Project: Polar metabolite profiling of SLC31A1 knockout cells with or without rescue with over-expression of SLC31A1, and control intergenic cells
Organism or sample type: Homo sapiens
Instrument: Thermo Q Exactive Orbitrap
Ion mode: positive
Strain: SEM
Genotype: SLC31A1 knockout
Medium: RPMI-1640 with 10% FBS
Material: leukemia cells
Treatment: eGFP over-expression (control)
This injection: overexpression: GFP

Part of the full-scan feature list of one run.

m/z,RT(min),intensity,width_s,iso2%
98.071,3.45,5.8e6,6,-
127.039,3.48,4.1e7,21,1
145.072,3.48,5.2e6,8,-
185.092,3.53,1.8e7,19,-
171.113,3.53,4.9e6,163,-
101.071,3.55,8.6e6,19,-
127.087,3.55,4.8e6,38,-
124.087,3.58,1.5e7,14,-
85.076,3.58,4.4e6,6,-
103.087,3.58,2.6e6,10,-
199.080,3.61,6.8e6,19,-
113.071,3.69,6.0e7,16,-
232.154,3.69,2.9e7,32,1
145.072,3.69,1.5e7,17,-
466.908,3.69,1.5e7,27,17
95.060,3.69,5.8e6,17,-
116.045,3.69,4.0e6,19,-
99.055,3.71,3.2e7,6,-
118.123,3.71,1.9e7,19,-
171.076,3.71,1.1e7,32,-
85.076,3.74,3.3e6,6,-
450.934,3.77,2.4e7,29,13
170.081,3.77,1.5e7,19,6
99.055,3.79,3.8e7,8,-
125.071,3.79,1.1e7,13,-
73.076,3.79,8.7e6,11,-
98.071,3.79,4.7e6,10,-
81.045,3.79,4.2e6,16,-
122.071,3.79,3.9e6,14,4
97.076,3.79,3.7e6,6,-
157.072,3.79,3.0e6,27,-
137.082,3.79,2.7e6,11,-
143.081,3.82,6.0e7,17,-
127.050,3.85,7.7e6,27,-
175.083,3.98,3.2e6,17,-
445.978,4.00,5.9e7,59,12
172.060,4.08,3.7e6,19,-
99.055,4.16,1.7e7,10,-
81.045,4.19,1.0e7,16,-
139.050,4.19,4.4e6,21,-
157.061,4.22,6.7e6,44,-
220.118,4.30,1.4e7,91,-
146.980,4.30,2.6e6,78,-
143.081,4.32,3.3e7,25,-
112.087,4.38,6.7e6,10,-
155.081,4.38,5.8e6,32,-
144.982,4.38,5.6e6,52,-
337.031,4.38,4.3e6,92,-
110.071,4.38,3.5e6,16,-
137.082,4.38,3.2e6,10,-
814.934,4.38,3.0e6,116,27
136.062,4.40,2.5e7,17,-
73.076,4.43,7.1e6,10,-
97.076,4.43,2.9e6,10,-
98.071,4.43,2.7e6,10,-
101.071,4.43,2.6e6,10,-
257.077,4.48,4.1e6,60,-
114.066,4.59,3.8e7,19,-
129.066,4.64,3.6e7,16,1
117.085,4.64,2.5e7,17,-
111.055,4.64,8.9e6,17,-
201.087,4.72,2.9e6,49,-
121.084,4.85,2.8e6,8,-
88.076,4.88,5.4e6,8,-
130.159,4.93,6.9e6,17,-
166.086,5.04,8.5e7,24,-
120.081,5.04,5.8e7,24,-
128.101,5.04,2.9e6,22,-
176.113,5.06,7.5e7,22,-
129.105,5.06,3.9e7,24,-
809.979,5.06,6.6e6,68,22
175.110,5.06,5.8e6,22,-
111.081,5.12,4.8e6,17,-
158.117,5.14,3.4e7,16,-
140.107,5.14,5.8e6,14,-
86.096,5.35,6.2e6,6,-
173.092,5.38,8.5e6,33,3
86.096,5.46,1.4e7,6,-
414.006,5.49,6.2e7,70,8
353.117,5.57,9.9e6,8,4
111.055,5.59,4.1e7,21,-
129.066,5.59,2.2e7,41,-
92.110,5.59,1.2e7,6,-
144.982,5.59,8.9e6,68,43
127.050,5.59,7.8e6,8,-
141.066,5.59,6.7e6,8,-
215.066,5.59,3.1e6,13,-
132.102,5.62,2.2e8,38,-
139.119,5.62,6.5e7,38,-
86.096,5.62,5.0e7,16,-
133.105,5.62,1.5e7,38,-
118.086,5.62,6.6e6,6,-
138.116,5.62,3.1e6,11,-
159.076,5.65,6.6e6,11,-
418.961,5.65,3.6e6,119,8
157.061,5.67,8.0e6,29,-
221.092,5.67,6.2e6,16,-
204.123,5.75,4.0e7,21,1
192.087,5.75,5.0e6,19,4
271.038,5.78,8.1e6,22,-
104.071,5.78,2.7e6,27,-
760.586,5.80,2.8e6,52,-
112.087,5.80,2.7e6,14,-
118.086,5.88,3.3e8,10,-
92.110,5.96,1.4e7,32,-
187.071,5.96,5.0e6,16,-
231.098,5.96,4.4e6,32,-
118.086,5.99,4.3e8,16,-
86.096,5.99,5.7e7,19,-
119.090,6.04,2.5e7,24,-
118.091,6.04,3.0e6,22,20
150.058,6.04,3.0e6,6,-
112.087,6.12,3.4e6,6,-
73.076,6.12,3.1e6,6,-
120.065,6.17,4.4e6,5,-
133.072,6.20,8.0e6,16,-
155.054,6.20,7.6e6,16,-
90.055,6.23,1.3e7,8,-
133.032,6.25,1.1e7,10,-
104.071,6.28,2.9e6,21,-
188.071,6.31,2.3e7,21,1
205.097,6.31,2.0e7,21,-
90.055,6.36,3.2e7,8,-
133.032,6.36,1.3e7,8,5
203.103,6.36,3.0e6,25,-
150.058,6.39,4.9e7,22,5
156.072,6.39,4.5e7,24,-
138.049,6.39,1.4e7,24,-
120.065,6.39,8.3e6,13,-
104.053,6.39,3.4e6,24,5
109.063,6.39,2.9e6,24,-
90.055,6.49,4.4e7,10,1
120.066,6.49,8.5e6,19,-
90.091,6.49,7.1e6,13,-
102.055,6.52,1.2e7,30,-
72.044,6.52,2.6e6,30,-
90.055,6.55,4.3e7,6,-
125.071,6.55,3.7e6,45,-
73.065,6.57,6.9e6,14,-
159.076,6.62,1.1e8,33,1
141.066,6.62,9.0e7,16,-
123.055,6.62,8.3e6,18,-
142.069,6.62,6.0e6,16,-
83.060,6.62,4.9e6,296,-
189.087,6.62,3.0e6,26,-
118.086,6.73,2.2e7,6,-
143.081,6.73,5.8e6,27,-
112.087,6.73,4.6e6,6,-
155.081,6.73,4.5e6,30,-
227.086,6.81,3.6e6,14,-
165.051,6.84,2.6e6,35,-
219.098,6.89,3.9e6,11,-
104.071,6.92,5.0e6,27,-
241.079,6.94,3.6e6,10,-
436.143,6.97,8.1e6,8,3
171.113,6.97,6.8e6,114,-
203.139,6.97,5.6e6,22,-
211.069,6.97,3.8e6,8,-
127.050,7.00,4.3e7,8,-
143.045,7.00,4.1e7,8,1
125.035,7.00,2.8e7,8,-
171.076,7.00,2.2e7,8,-
166.061,7.00,2.1e7,8,1
109.040,7.00,1.4e7,8,-
205.118,7.00,5.9e6,8,-
130.050,7.00,4.5e6,10,-
199.071,7.00,4.4e6,10,-
148.097,7.00,3.2e6,19,-
201.087,7.00,2.9e6,10,-
130.086,7.00,2.6e6,18,-
157.061,7.02,2.1e7,11,-
139.050,7.02,1.4e7,10,-
191.103,7.02,1.1e7,8,-
187.071,7.02,7.4e6,10,-
161.092,7.02,5.5e6,29,-
190.107,7.02,5.2e6,11,18
113.035,7.02,4.4e6,8,-
124.087,7.05,9.2e6,21,-
194.048,7.05,3.7e6,14,5
170.092,7.08,4.3e7,13,1
74.096,7.10,4.1e6,37,-
112.087,7.10,3.1e6,8,-
118.086,7.13,8.3e7,13,-
124.100,7.13,3.6e7,13,-
72.081,7.13,1.2e7,13,-
77.091,7.13,8.8e6,11,-
111.055,7.13,2.7e6,16,-
128.082,7.13,2.6e6,13,-
88.076,7.16,8.6e6,11,-
230.186,7.16,4.2e6,24,-
116.071,7.21,5.6e8,6,-
120.065,7.21,1.9e7,16,-
74.096,7.21,4.4e6,21,-
116.066,7.24,7.4e6,14,-
156.102,7.24,3.4e6,17,-
85.076,7.26,4.0e6,6,-
98.071,7.26,3.7e6,6,-
116.074,7.29,7.2e6,24,-
116.071,7.34,1.3e9,10,-
70.065,7.34,2.6e7,21,-
155.045,7.34,5.1e6,14,-
117.068,7.34,4.6e6,19,-
75.076,7.34,3.3e6,22,-
122.084,7.37,8.6e7,21,-
117.074,7.37,7.5e7,21,-
158.092,7.37,3.8e6,19,-
157.097,7.37,2.6e6,24,-
112.087,7.39,4.1e6,6,-
191.103,7.39,2.9e6,6,-
73.076,7.39,2.9e6,6,-
116.071,7.42,1.3e9,10,-
121.081,7.42,3.4e6,21,-
241.155,7.42,3.0e6,24,-
113.035,7.47,3.1e6,5,-
117.068,7.55,2.6e6,8,-
113.035,7.58,1.8e7,13,-
173.056,7.58,1.1e7,16,-
95.024,7.58,3.7e6,11,-
256.093,7.61,1.2e7,18,-
128.071,7.61,5.5e6,6,-
182.081,7.66,5.4e7,16,1
192.108,7.66,4.1e7,14,-
170.092,7.66,1.5e7,18,-
136.076,7.66,1.3e7,13,-
165.055,7.66,1.3e7,16,-
145.100,7.66,8.2e6,14,-
174.085,7.66,8.0e6,14,-
123.044,7.66,4.9e6,13,-
128.071,7.69,7.7e6,10,30
187.071,7.69,3.3e6,19,6
119.049,7.69,2.8e6,14,-
147.044,7.69,2.7e6,14,-
206.102,7.71,1.7e7,19,1
219.098,7.71,7.8e6,19,-
189.087,7.74,1.6e8,14,1
171.076,7.74,2.7e7,16,3
153.066,7.74,7.9e6,14,-
191.102,7.82,3.2e6,14,-
162.112,7.87,8.4e7,14,1
132.102,7.87,7.2e6,24,-
146.118,7.93,3.0e7,18,-
144.982,7.95,6.6e6,56,-
175.108,8.03,1.4e7,19,-
201.087,8.06,9.5e6,18,-
106.086,8.09,1.3e7,6,-
385.129,8.09,3.4e6,18,4
116.071,8.11,8.3e7,6,-
118.086,8.11,2.2e7,6,-
440.944,8.11,8.2e6,6,-
122.084,8.11,5.6e6,6,-
111.092,8.11,4.0e6,6,-
191.103,8.11,3.8e6,6,-
112.087,8.11,3.6e6,6,-
139.123,8.11,3.3e6,324,-
124.087,8.11,2.8e6,102,-
104.071,8.14,6.7e6,48,-
168.077,8.17,6.8e6,16,-
219.098,8.17,6.2e6,18,-
249.108,8.17,5.0e6,11,-
173.092,8.19,5.4e6,16,-
146.980,8.19,3.1e6,53,-
113.107,8.22,2.8e6,51,-
166.053,8.25,3.2e7,14,6
149.027,8.25,3.3e6,14,14
172.067,8.27,2.4e7,13,-
158.092,8.27,8.4e6,16,-
141.066,8.30,4.9e6,21,-
106.086,8.33,5.9e7,18,-
74.096,8.33,1.0e7,40,-
225.048,8.33,7.8e6,11,-
88.076,8.33,3.6e6,29,-
185.056,8.35,3.7e7,13,1
167.045,8.35,1.4e7,13,-
137.035,8.35,8.6e6,13,-
187.071,8.38,2.2e7,13,-
204.087,8.38,1.1e7,13,-
122.084,8.38,3.8e6,6,-
203.066,8.41,1.1e8,21,1
247.058,8.41,2.2e7,11,2
269.040,8.41,5.1e6,11,-
344.091,8.41,4.7e6,13,-
155.045,8.41,4.6e6,22,-
217.082,8.46,7.1e6,13,-
178.071,8.46,6.1e6,14,-
208.082,8.46,2.9e6,29,-
323.013,8.48,3.5e6,16,8
298.094,8.48,2.6e6,8,-
244.082,8.51,4.2e6,11,-
143.045,8.54,7.8e7,13,1
125.035,8.54,1.3e7,13,-
247.140,8.54,8.5e6,14,-
166.061,8.54,7.8e6,13,-
196.073,8.54,6.1e6,13,-
104.071,8.56,7.0e6,17,-
215.066,8.56,4.2e6,21,-
212.095,8.59,5.2e7,24,4
219.098,8.59,2.1e7,14,1
132.102,8.59,1.6e7,24,-
204.044,8.59,4.8e6,29,4
114.091,8.59,3.8e6,48,-
192.087,8.59,3.3e6,11,26
202.035,8.62,9.7e6,10,-
147.040,8.62,7.4e6,10,-
239.139,8.62,4.1e6,21,-
148.060,8.62,3.2e6,16,-
167.081,8.62,2.7e6,25,-
192.050,8.70,1.4e7,14,2
274.092,8.72,6.1e6,11,-
711.071,8.72,5.7e6,13,-
206.066,8.72,4.6e6,10,-
338.050,8.72,4.2e6,13,-
340.047,8.72,3.5e6,13,-
446.054,8.72,3.5e6,13,-
444.057,8.72,3.3e6,13,-
499.057,8.72,3.1e6,13,-
709.074,8.72,2.9e6,13,-
713.067,8.75,6.9e6,11,84
74.060,8.75,5.3e6,6,-
118.079,8.75,3.5e6,5,-
717.062,8.75,3.0e6,13,-
110.071,8.78,8.6e6,6,-
74.096,8.78,8.0e6,8,-
104.107,8.78,7.1e6,6,-
310.113,8.78,4.8e6,10,-
130.050,8.78,2.6e6,27,-
120.065,8.80,8.5e7,10,1
113.107,8.80,3.0e6,46,-
156.077,8.83,1.5e8,10,1
165.088,8.83,1.0e8,10,-
362.084,8.83,4.2e7,8,2
110.071,8.83,2.2e7,8,-
125.076,8.83,1.8e7,11,-
118.079,8.83,1.7e7,6,-
361.087,8.83,1.1e7,8,-
146.165,8.83,9.4e6,22,-
74.060,8.83,8.1e6,8,-
440.061,8.83,7.6e6,8,-
233.077,8.83,7.2e6,10,-
114.055,8.83,5.5e6,19,-
164.085,8.83,4.4e6,11,-
280.092,8.86,1.9e7,10,-
133.069,8.86,1.5e7,14,-
184.073,8.86,1.4e7,6,-
86.060,8.86,1.0e7,8,-
284.106,8.86,9.0e6,13,-
136.062,8.86,6.5e6,10,-
258.121,8.86,3.6e6,16,-
262.103,8.86,3.4e6,6,-
676.065,8.86,3.3e6,6,-
258.092,8.86,2.9e6,13,-
258.110,8.88,1.0e9,14,1
132.077,8.88,2.8e8,14,-
441.163,8.88,3.1e7,13,3
336.088,8.88,1.8e7,10,-
133.080,8.88,1.3e7,14,-
102.055,8.88,8.7e6,10,-
259.108,8.88,3.7e6,13,-
258.096,8.91,5.4e6,16,-
133.074,8.91,2.8e6,13,-
90.055,8.94,2.5e7,8,-
104.107,8.96,1.6e8,11,-
86.060,8.96,9.4e6,10,-
132.066,8.99,2.9e8,19,-
333.086,8.99,7.6e7,32,4
90.055,9.01,3.2e7,8,-
94.062,9.01,4.4e6,11,-
129.066,9.04,1.6e7,14,-
132.102,9.04,1.1e7,6,-
105.110,9.07,9.3e6,16,-
355.068,9.07,6.9e6,22,-
155.045,9.09,3.0e6,16,-
113.107,9.15,2.8e6,8,-
74.096,9.17,9.4e6,11,-
144.982,9.17,5.8e6,22,-
170.058,9.20,5.6e7,14,-
348.070,9.20,1.5e7,14,-
146.092,9.23,1.6e7,13,-
101.071,9.25,5.9e6,8,-
169.058,9.25,3.4e6,13,-
173.056,9.28,1.2e7,16,-
147.070,9.28,3.5e6,11,-
147.082,9.28,3.4e6,13,-
130.055,9.28,2.9e6,13,-
147.076,9.31,4.7e8,16,1
130.050,9.31,4.0e8,16,1
148.080,9.31,2.6e7,16,1
664.117,9.31,2.5e7,14,6
131.053,9.31,2.1e7,16,-
84.044,9.31,1.9e7,14,-
171.076,9.31,1.3e7,18,-
148.073,9.31,3.8e6,14,-
265.112,9.33,9.3e6,37,-
197.092,9.33,3.1e6,29,-
95.060,9.36,4.4e6,8,-
147.071,9.36,3.2e6,14,-
126.022,9.41,5.7e7,14,5
123.055,9.41,8.0e6,29,-
87.055,9.41,4.1e6,14,-
146.165,9.44,1.6e7,50,-
133.061,9.47,5.3e7,13,1
